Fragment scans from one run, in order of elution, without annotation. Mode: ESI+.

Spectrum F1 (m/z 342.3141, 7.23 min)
++++, > 50 %:
282.2781
+++, 15–50 %:
283.2784
++, 4–15 %:
109.1029; 113.0951; 144.0085; 163.0734; 247.2435; 265.2542; 299.2332; 305.2188

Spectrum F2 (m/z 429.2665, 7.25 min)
++++, > 50 %:
429.2649
++, 4–15 %:
111.1223; 127.0515; 159.0758; 231.1544; 370.2079; 371.2043; 372.2191; 427.2484; 427.3096

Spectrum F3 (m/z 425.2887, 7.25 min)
++++, > 50 %:
307.1883; 385.2297
+++, 15–50 %:
185.0819; 191.1373; 251.1922; 256.1958; 278.2335; 369.1455; 371.2852; 389.2776

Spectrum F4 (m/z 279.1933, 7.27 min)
++++, > 50 %:
279.1932
++, 4–15 %:
97.0635; 111.1157; 149.0562; 149.1323; 166.0760; 170.1550; 265.2542; 277.2236

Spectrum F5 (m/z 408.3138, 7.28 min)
++++, > 50 %:
184.0728; 264.2648
+++, 15–50 %:
128.0871; 181.1251; 265.2675; 266.2830; 339.2986; 356.2130; 369.3856; 408.3156

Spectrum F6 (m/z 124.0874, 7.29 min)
++++, > 50 %:
124.0880
++, 4–15 %:
115.9601

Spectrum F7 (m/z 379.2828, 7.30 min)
++++, > 50 %:
379.2858
+++, 15–50 %:
307.1980
++, 4–15 %:
102.9818; 135.1174; 190.0879; 193.0007; 248.8643; 290.1883; 347.2884; 361.2426

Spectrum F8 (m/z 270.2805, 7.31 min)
++++, > 50 %:
270.2767
+++, 15–50 %:
135.1130; 219.2310
++, 4–15 %:
83.0894; 113.0983; 115.0749; 121.1018; 142.9857; 163.9332; 255.1284

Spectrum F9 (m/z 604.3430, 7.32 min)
++++, > 50 %:
604.3408
++, 4–15 %:
130.0856; 229.1427; 274.1391; 305.0633; 313.1951; 390.1461; 418.1411; 419.1538; 473.2597

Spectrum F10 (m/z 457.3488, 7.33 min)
++++, > 50 %:
457.3477
+++, 15–50 %:
133.9348; 294.9693; 295.1557; 326.8321; 397.9622; 414.3152; 445.8298; 455.2715; 455.8280

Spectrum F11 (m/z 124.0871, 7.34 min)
++++, > 50 %:
124.0879
++, 4–15 %:
123.0922

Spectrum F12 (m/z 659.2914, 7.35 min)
++++, > 50 %:
659.2894
++, 4–15 %:
176.1369; 266.9975; 338.2210; 351.2719; 361.2167; 370.2046; 375.1559; 539.1884; 640.3121

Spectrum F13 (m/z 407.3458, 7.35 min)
++++, > 50 %:
184.0721
+++, 15–50 %:
264.2697
++, 4–15 %:
137.0602; 139.9870; 185.0721; 261.1779; 265.2631; 282.2373; 296.9874; 399.3471

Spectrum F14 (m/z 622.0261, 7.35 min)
++++, > 50 %:
622.0311
++, 4–15 %:
205.1587; 228.9076; 294.2106; 363.2228; 413.9681; 419.1942; 477.9821; 540.0148; 619.5004

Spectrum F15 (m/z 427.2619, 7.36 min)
++++, > 50 %:
123.1156; 259.0760; 400.2492; 425.2388
+++, 15–50 %:
151.0982; 186.0604; 188.9711; 232.0680; 400.1881; 406.2636

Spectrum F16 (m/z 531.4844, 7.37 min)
++++, > 50 %:
531.4871
+++, 15–50 %:
458.3933
++, 4–15 %:
123.1187; 127.1367; 319.1005; 392.3510; 454.2005; 460.4197; 490.2025; 529.4915

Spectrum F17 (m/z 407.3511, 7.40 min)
++++, > 50 %:
184.0707; 264.2678
++, 4–15 %:
110.0969; 185.0722; 265.2542; 265.2730; 343.3043; 369.2787; 369.3890; 382.9710

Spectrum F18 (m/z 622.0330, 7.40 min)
++++, > 50 %:
622.0252
++, 4–15 %:
167.1464; 285.1451; 289.9412; 309.9526; 321.2412; 325.1578; 349.9651; 393.9633; 539.9977

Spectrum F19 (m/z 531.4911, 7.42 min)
++++, > 50 %:
531.4880
+++, 15–50 %:
123.1178; 207.0963; 458.4009
++, 4–15 %:
101.0642; 392.3531; 393.2264; 459.4098; 478.3706; 529.3603

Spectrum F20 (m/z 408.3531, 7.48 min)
++++, > 50 %:
184.0718; 264.2703
+++, 15–50 %:
85.0996; 109.1033; 265.2710; 367.2205; 368.3930; 398.3401
++, 4–15 %:
201.1095; 252.9805

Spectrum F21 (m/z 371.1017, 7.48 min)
++++, > 50 %:
355.0730
+++, 15–50 %:
267.0007; 285.0081; 356.0770; 371.0976
++, 4–15 %:
286.0164; 287.0053; 299.0638; 303.0178; 369.2777

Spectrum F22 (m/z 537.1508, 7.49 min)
++++, > 50 %:
355.0691; 371.1025; 372.1015
+++, 15–50 %:
223.0631; 225.0400; 267.0009; 281.0536; 285.0076; 356.0681; 373.0998

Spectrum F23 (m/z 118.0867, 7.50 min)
++++, > 50 %:
118.0844
++, 4–15 %:
101.0706

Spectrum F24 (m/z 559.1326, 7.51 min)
++++, > 50 %:
559.1284
++, 4–15 %:
197.1555; 241.2393; 300.0442; 301.2122; 329.1574; 372.0970; 373.0961; 401.2021; 433.9138

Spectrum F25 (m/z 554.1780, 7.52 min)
++++, > 50 %:
355.0649; 371.1003; 372.0999
+++, 15–50 %:
207.0278; 223.0633; 281.0499; 285.0088; 299.0579; 373.1021; 445.1175

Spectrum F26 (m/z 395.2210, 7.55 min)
++++, > 50 %:
313.1711; 331.1739; 372.2062
+++, 15–50 %:
158.9906; 191.0222; 191.0711; 209.0827; 349.1864; 351.1913; 354.1902

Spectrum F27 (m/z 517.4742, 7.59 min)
++++, > 50 %:
517.4742
+++, 15–50 %:
123.1166; 251.0463; 307.1091; 363.1713; 419.2446; 444.3836; 475.2976
++, 4–15 %:
445.3878; 446.3958

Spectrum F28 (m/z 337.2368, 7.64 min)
++++, > 50 %:
337.2341
++, 4–15 %:
86.0042; 115.9670; 153.1303; 297.2541; 315.9613
+, ≤ 4 %:
87.0402; 170.9912; 171.0410; 321.3260

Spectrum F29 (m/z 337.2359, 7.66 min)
++++, > 50 %:
337.2358
++, 4–15 %:
135.1219; 153.1616; 184.1687; 277.2501; 284.9718; 303.2643; 315.9387; 333.9529; 335.2931

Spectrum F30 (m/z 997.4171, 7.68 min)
++++, > 50 %:
304.0112; 499.2146
+++, 15–50 %:
260.0221; 305.0076; 313.0129; 325.1842; 331.0224; 497.2848; 500.2086; 523.1819

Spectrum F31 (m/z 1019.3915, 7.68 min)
++++, > 50 %:
521.1943
+++, 15–50 %:
522.1909
++, 4–15 %:
158.9844; 519.3984; 519.8633; 521.0939; 521.3959; 523.1798; 523.3616; 823.6581

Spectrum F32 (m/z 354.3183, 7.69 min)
++++, > 50 %:
331.3017; 354.3208
+++, 15–50 %:
113.0762; 249.1934; 313.2852; 332.2949
++, 4–15 %:
93.0705; 101.0407; 125.0979; 135.0805

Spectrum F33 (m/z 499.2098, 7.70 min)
++++, > 50 %:
304.0107
+++, 15–50 %:
288.0149; 331.0205; 472.1992
++, 4–15 %:
187.0225; 227.0437; 305.0146; 306.0115; 313.0121; 497.2849

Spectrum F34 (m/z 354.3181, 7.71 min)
++++, > 50 %:
331.3032; 354.3184
+++, 15–50 %:
332.3064
++, 4–15 %:
109.0618; 143.0887; 147.0886; 207.1778; 296.2778; 313.2886; 313.3106

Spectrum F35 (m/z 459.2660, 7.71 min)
++++, > 50 %:
347.1419; 403.2022; 459.2673
+++, 15–50 %:
291.0754
++, 4–15 %:
192.0211; 292.0751; 293.0313; 404.2057; 457.2732; 457.3345

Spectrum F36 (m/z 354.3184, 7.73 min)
++++, > 50 %:
249.1853
+++, 15–50 %:
161.0949; 331.3026; 354.3159
++, 4–15 %:
175.1099; 177.0886; 209.1150; 250.1850; 313.2918; 332.3044

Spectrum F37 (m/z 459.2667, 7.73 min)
++++, > 50 %:
291.0730; 347.1411; 403.2064; 459.2658
+++, 15–50 %:
141.0729; 206.1025; 232.0289; 292.0827; 404.2040; 457.3113

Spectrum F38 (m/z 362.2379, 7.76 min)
++++, > 50 %:
185.0556; 273.1454
+++, 15–50 %:
243.0994; 274.1495
++, 4–15 %:
203.0705

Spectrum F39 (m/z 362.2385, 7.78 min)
++++, > 50 %:
273.1446
+++, 15–50 %:
185.0593; 243.1016; 268.2701; 342.3102
++, 4–15 %:
203.0672; 274.1469; 292.1599; 345.3163; 360.3133

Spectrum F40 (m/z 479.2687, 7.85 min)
++++, > 50 %:
479.2732
++, 4–15 %:
101.0785; 111.1194; 136.9594; 157.0285; 207.2070; 261.2266; 294.2986; 441.2354; 477.3280

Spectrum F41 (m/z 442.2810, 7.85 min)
++++, > 50 %:
442.2762
++, 4–15 %:
151.0226; 184.0440; 422.2694; 423.2799
+, ≤ 4 %:
152.0587; 167.0174; 187.0345; 386.2544; 440.3182

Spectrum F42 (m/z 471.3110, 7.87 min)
++++, > 50 %:
471.3088
+++, 15–50 %:
469.2981
++, 4–15 %:
183.1353; 239.1078; 281.2511; 305.0916; 313.2685; 361.1601; 394.8200
+, ≤ 4 %:
348.2812

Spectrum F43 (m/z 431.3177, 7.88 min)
++++, > 50 %:
120.9954; 125.1326; 307.1941
+++, 15–50 %:
93.0711; 102.9838; 209.1025; 244.2030; 308.1997; 429.3298; 431.3236

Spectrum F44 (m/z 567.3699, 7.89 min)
++++, > 50 %:
567.3660
+++, 15–50 %:
277.1778; 278.1816; 327.1615
++, 4–15 %:
328.1660; 329.1595; 551.4481
+, ≤ 4 %:
165.0645; 312.2898; 330.1748

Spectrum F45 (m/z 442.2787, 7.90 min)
++++, > 50 %:
442.2805
+++, 15–50 %:
117.0307; 139.1040; 154.0688; 187.0174; 233.1057; 366.2307; 381.3322; 422.3043; 425.3422

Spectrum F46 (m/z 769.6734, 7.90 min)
++++, > 50 %:
769.6751
+++, 15–50 %:
178.9985
++, 4–15 %:
180.0025; 180.9780; 194.9938; 210.9872; 277.2430; 417.2673; 435.2802; 449.2999

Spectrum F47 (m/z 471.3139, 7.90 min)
++++, > 50 %:
165.1607; 183.1701; 361.1591; 469.3026; 469.3617
+++, 15–50 %:
120.9924; 130.0338; 166.1637; 232.0182; 426.8430

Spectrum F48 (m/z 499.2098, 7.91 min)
++++, > 50 %:
304.0114
+++, 15–50 %:
288.0145
++, 4–15 %:
187.0259; 227.0398; 305.0152; 306.0052; 313.0122; 331.0216; 472.1987

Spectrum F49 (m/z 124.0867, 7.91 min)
++++, > 50 %:
124.0860
++, 4–15 %:
98.9615

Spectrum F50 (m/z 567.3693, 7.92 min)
++++, > 50 %:
277.1781; 567.3687
+++, 15–50 %:
279.1869; 327.1585
++, 4–15 %:
120.9981; 211.0277; 278.1837; 288.0230; 545.1842; 551.4609

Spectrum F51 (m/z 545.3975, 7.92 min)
++++, > 50 %:
177.0878; 207.0968; 283.1531
+++, 15–50 %:
123.1178; 253.1389; 255.1927; 329.1926; 437.3290; 472.4097; 513.3731

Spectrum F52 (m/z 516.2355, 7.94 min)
++++, > 50 %:
304.0072; 331.0288; 499.2125
+++, 15–50 %:
195.1434; 227.0402; 260.0214; 288.0189; 306.0285; 472.2013; 500.2094

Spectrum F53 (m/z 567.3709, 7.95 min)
++++, > 50 %:
277.1769; 567.3723
+++, 15–50 %:
278.1844; 327.1609
++, 4–15 %:
112.1205; 239.2024; 326.1522; 327.1243; 328.1547; 381.2246

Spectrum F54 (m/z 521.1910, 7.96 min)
++++, > 50 %:
521.1927
++, 4–15 %:
519.3492; 519.4529; 519.4883
+, ≤ 4 %:
127.1091; 173.1368; 307.0024; 386.9630; 518.3362; 518.4625

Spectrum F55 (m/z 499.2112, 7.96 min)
++++, > 50 %:
304.0098
+++, 15–50 %:
305.0130; 306.0136; 331.0201
++, 4–15 %:
173.0092; 187.0233; 227.0400; 313.0130; 472.1996; 475.3972

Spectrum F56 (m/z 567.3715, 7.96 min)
++++, > 50 %:
277.1781; 567.3728
+++, 15–50 %:
327.1577
++, 4–15 %:
101.0833; 120.9959; 278.1786; 313.1759; 328.1608; 329.1765; 380.2325

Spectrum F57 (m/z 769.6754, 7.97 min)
++++, > 50 %:
769.6717
+++, 15–50 %:
179.0026
++, 4–15 %:
123.1187; 164.9848; 180.9839; 194.9942; 196.9715; 228.9990; 449.2798; 451.2852

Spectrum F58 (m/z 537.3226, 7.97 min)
++++, > 50 %:
537.3196
+++, 15–50 %:
89.0610; 223.0952; 225.0793; 285.0088; 295.0790; 347.9273; 371.1160; 423.2031; 534.5042

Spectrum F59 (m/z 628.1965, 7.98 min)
++++, > 50 %:
223.0623; 355.0695; 371.1024
+++, 15–50 %:
266.9993; 281.0509; 285.0109; 299.0607; 359.0270; 372.0985; 373.0970

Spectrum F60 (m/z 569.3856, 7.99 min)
++++, > 50 %:
567.3672; 569.3784
+++, 15–50 %:
277.1773; 279.1916; 327.1608; 329.1763
++, 4–15 %:
278.1845; 282.3091; 313.1814; 566.6160

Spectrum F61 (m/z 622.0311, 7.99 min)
++++, > 50 %:
622.0306
++, 4–15 %:
138.1464; 267.9469; 274.9361; 290.0139; 314.0758; 324.2910; 423.3141; 475.9840; 540.0072

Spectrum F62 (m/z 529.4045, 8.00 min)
++++, > 50 %:
163.0730; 421.3312; 497.3803
+++, 15–50 %:
164.0766; 177.0266; 207.0977; 283.1653; 422.3325; 458.3993; 498.3892

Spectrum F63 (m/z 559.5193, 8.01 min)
++++, > 50 %:
559.5167
+++, 15–50 %:
486.4312
++, 4–15 %:
123.1167; 420.3775; 421.3806; 487.4343; 488.4457; 515.3318
+, ≤ 4 %:
215.0482; 459.2649

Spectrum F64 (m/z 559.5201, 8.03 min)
++++, > 50 %:
559.5178
+++, 15–50 %:
486.4279; 515.3267
++, 4–15 %:
123.1155; 403.2045; 404.2074; 420.3826; 459.2624; 487.4298; 488.4480

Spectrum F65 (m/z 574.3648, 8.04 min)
++++, > 50 %:
515.3267
+++, 15–50 %:
291.0751; 347.1374; 403.2011; 459.2652; 516.3299; 537.3088
++, 4–15 %:
348.1380; 460.2675; 517.3254

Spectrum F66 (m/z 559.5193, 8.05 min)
++++, > 50 %:
559.5188
+++, 15–50 %:
486.4298
++, 4–15 %:
123.1159; 347.1382; 403.2144; 420.3784; 459.2624; 487.4306; 515.3314
+, ≤ 4 %:
197.0376

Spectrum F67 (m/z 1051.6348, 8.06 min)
++++, > 50 %:
537.3081
+++, 15–50 %:
538.3105; 1051.6290
++, 4–15 %:
538.3776; 539.3234

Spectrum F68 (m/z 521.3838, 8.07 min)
++++, > 50 %:
521.3761
++, 4–15 %:
83.0863; 195.0679; 281.1199; 282.1205; 312.1721; 321.2415; 419.2670; 478.2906; 519.3271

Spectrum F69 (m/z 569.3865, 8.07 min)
++++, > 50 %:
277.1757; 567.3682; 569.3813
+++, 15–50 %:
279.1932; 327.1546; 329.1719
++, 4–15 %:
267.2655; 278.1827; 326.1596; 464.2224

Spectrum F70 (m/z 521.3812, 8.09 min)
++++, > 50 %:
521.3785
++, 4–15 %:
101.0705; 123.1174; 272.9709; 321.2357; 322.2435; 329.2406; 331.9711; 377.2599; 398.3160

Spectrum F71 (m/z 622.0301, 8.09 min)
++++, > 50 %:
622.0281
+++, 15–50 %:
619.5464
++, 4–15 %:
393.9758; 540.0041
+, ≤ 4 %:
267.9434; 290.9349; 331.9539; 455.9924; 475.9921; 558.0187

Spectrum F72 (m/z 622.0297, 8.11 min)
++++, > 50 %:
622.0278
+++, 15–50 %:
619.5459
++, 4–15 %:
289.9440; 311.9475; 373.9732; 540.0041
+, ≤ 4 %:
345.1551; 495.9951; 558.0223; 592.3366

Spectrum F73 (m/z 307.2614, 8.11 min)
++++, > 50 %:
102.9822; 305.1831; 307.2636
+++, 15–50 %:
109.0998; 111.1223; 165.1760; 173.0065; 291.2935; 305.2662; 305.3114

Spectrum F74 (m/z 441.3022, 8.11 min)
++++, > 50 %:
441.2987
+++, 15–50 %:
288.2836; 439.2926; 439.3224
++, 4–15 %:
183.1773; 223.0721; 399.3160; 404.3984; 407.4337; 439.4005

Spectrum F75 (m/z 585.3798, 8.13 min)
++++, > 50 %:
585.3763
+++, 15–50 %:
583.3610
+, ≤ 4 %:
153.0884; 329.1931; 363.1615; 401.1896; 450.2420; 461.8190; 485.2892; 583.4567

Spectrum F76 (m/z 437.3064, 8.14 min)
++++, > 50 %:
123.0874; 376.3207; 421.3779; 435.2890
+++, 15–50 %:
119.0994; 341.1314; 345.1628; 403.4124; 419.2990; 419.4236

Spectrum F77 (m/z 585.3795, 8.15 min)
++++, > 50 %:
583.3627; 585.3798
++, 4–15 %:
76.0756; 147.0067; 317.1061; 331.1742; 340.2929; 415.1642; 545.4449
+, ≤ 4 %:
230.0434

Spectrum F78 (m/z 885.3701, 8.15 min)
++++, > 50 %:
885.3679
+++, 15–50 %:
360.1502; 689.2498; 729.2710; 767.2910
++, 4–15 %:
119.0854; 341.1001; 536.3242; 571.1629; 649.2048

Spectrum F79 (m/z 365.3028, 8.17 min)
++++, > 50 %:
365.3060
+++, 15–50 %:
173.1380; 179.1765; 221.1231; 363.2827
++, 4–15 %:
138.1348; 193.1910; 230.1991; 265.1051; 304.2284

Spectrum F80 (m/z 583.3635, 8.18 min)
++++, > 50 %:
583.3625
+++, 15–50 %:
401.1955
++, 4–15 %:
101.0037; 134.0750; 211.1632; 268.1284; 281.2047; 323.1398; 581.3645; 581.5163

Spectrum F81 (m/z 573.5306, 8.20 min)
++++, > 50 %:
573.5323
+++, 15–50 %:
101.0697; 571.5288
++, 4–15 %:
123.1160; 185.1156; 281.1982; 413.2791; 500.4503; 570.3945; 571.3840

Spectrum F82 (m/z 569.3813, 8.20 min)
++++, > 50 %:
569.3864
+++, 15–50 %:
177.1101; 179.1151; 253.1248; 277.1818; 279.1956; 313.1831; 329.1732; 395.2820; 401.2030

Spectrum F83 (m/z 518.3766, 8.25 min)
++++, > 50 %:
361.1897; 473.3154
+++, 15–50 %:
249.0669; 305.1304; 362.1973; 417.2553; 474.3187; 515.3319; 516.3396; 518.3779

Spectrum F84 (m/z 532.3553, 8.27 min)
++++, > 50 %:
473.3177
+++, 15–50 %:
109.1004; 207.2094; 249.0663; 305.1302; 361.1971; 362.1985; 417.2560; 474.3174; 514.3578

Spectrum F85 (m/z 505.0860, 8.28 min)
++++, > 50 %:
384.9562; 400.9798; 489.0599
+++, 15–50 %:
147.0677; 195.1381; 291.1234; 385.9422; 402.9842; 418.9887; 459.3025

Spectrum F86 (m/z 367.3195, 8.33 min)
++++, > 50 %:
367.3151
++, 4–15 %:
123.1175; 137.1302; 141.0892; 153.1266; 179.1014; 181.1230; 207.2088; 349.3352; 365.3824

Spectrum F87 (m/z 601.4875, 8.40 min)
++++, > 50 %:
601.4831
+++, 15–50 %:
164.9837; 178.9977; 194.9968; 229.0017
++, 4–15 %:
118.0849; 197.0044; 329.1620; 487.3145; 526.4471

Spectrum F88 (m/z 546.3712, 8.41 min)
++++, > 50 %:
375.2065; 431.2693; 487.3343
+++, 15–50 %:
263.0846; 319.1459; 376.2082; 432.2732; 488.3359
++, 4–15 %:
489.3338; 509.3083

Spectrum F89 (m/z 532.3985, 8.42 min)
++++, > 50 %:
375.2066; 487.3362
+++, 15–50 %:
263.0839; 319.1407; 376.2144; 431.2682; 432.2762; 488.3399
++, 4–15 %:
319.1677; 377.1706

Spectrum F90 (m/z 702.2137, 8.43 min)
++++, > 50 %:
223.0635; 355.0701; 371.1007; 445.1203
+++, 15–50 %:
281.0500; 297.0807; 341.0172; 356.0707; 372.1006; 429.0890

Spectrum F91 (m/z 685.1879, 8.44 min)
++++, > 50 %:
355.0680; 359.0272; 371.1041; 429.0880; 445.1212
+++, 15–50 %:
223.0647; 267.0034; 356.0717; 372.1005; 446.1202

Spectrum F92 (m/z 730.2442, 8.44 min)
++++, > 50 %:
730.2386
+++, 15–50 %:
89.0569; 254.1377; 297.1519; 301.1885; 361.8149; 371.1002; 445.1260; 719.5705; 727.5892

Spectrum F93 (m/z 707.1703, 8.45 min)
++++, > 50 %:
707.1703
++, 4–15 %:
357.0728; 371.1019; 372.0967; 373.1017; 446.1227; 447.1173; 448.1198
+, ≤ 4 %:
297.0845; 431.0904

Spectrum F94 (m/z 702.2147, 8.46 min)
++++, > 50 %:
355.0693; 371.1013
+++, 15–50 %:
223.0647; 281.0529; 299.0609; 341.0207; 356.0716; 429.0884; 430.0922; 445.1207

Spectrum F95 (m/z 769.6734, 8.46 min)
++++, > 50 %:
769.6752
+++, 15–50 %:
179.0002
++, 4–15 %:
164.9848; 194.9946; 197.0110; 228.9984
+, ≤ 4 %:
179.9970; 196.9763; 281.1055; 435.2765

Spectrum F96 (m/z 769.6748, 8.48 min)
++++, > 50 %:
769.6731
++, 4–15 %:
164.9883; 179.0016; 180.9783; 194.9956; 197.0113; 210.9918; 213.0091; 229.0008
+, ≤ 4 %:
180.0004

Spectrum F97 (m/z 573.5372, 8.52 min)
++++, > 50 %:
500.4419; 573.5320
+++, 15–50 %:
502.4630
++, 4–15 %:
179.0008; 185.1109; 363.2174; 501.4652; 531.4039; 554.8632; 571.3910

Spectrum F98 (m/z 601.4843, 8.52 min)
++++, > 50 %:
601.4876
+++, 15–50 %:
164.9853; 180.0032
++, 4–15 %:
117.0932; 178.9989; 211.9865; 229.0131; 264.0965; 528.4709; 558.4600

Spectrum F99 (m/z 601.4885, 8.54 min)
++++, > 50 %:
601.4843
+++, 15–50 %:
179.0007; 180.0092; 194.9953; 214.0088
++, 4–15 %:
210.9896; 213.0058; 214.9854; 267.0950; 599.5451

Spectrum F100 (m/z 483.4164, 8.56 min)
++++, > 50 %:
483.4193
+++, 15–50 %:
329.1782; 441.2937
++, 4–15 %:
153.1296; 184.2042; 185.2122; 195.1719; 210.1620; 233.1333; 443.3096

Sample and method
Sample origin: Homo sapiens
Acquired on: maXis
Study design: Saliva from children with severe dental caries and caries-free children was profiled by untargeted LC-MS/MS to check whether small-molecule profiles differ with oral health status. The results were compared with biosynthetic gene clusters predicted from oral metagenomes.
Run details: method: C18 reverse phase, ESI positive, maXis; extract: methanol-water (4:1); clinical group: severe dental caries; dentition stage: Mixed; material: saliva
Title: Children Saliva
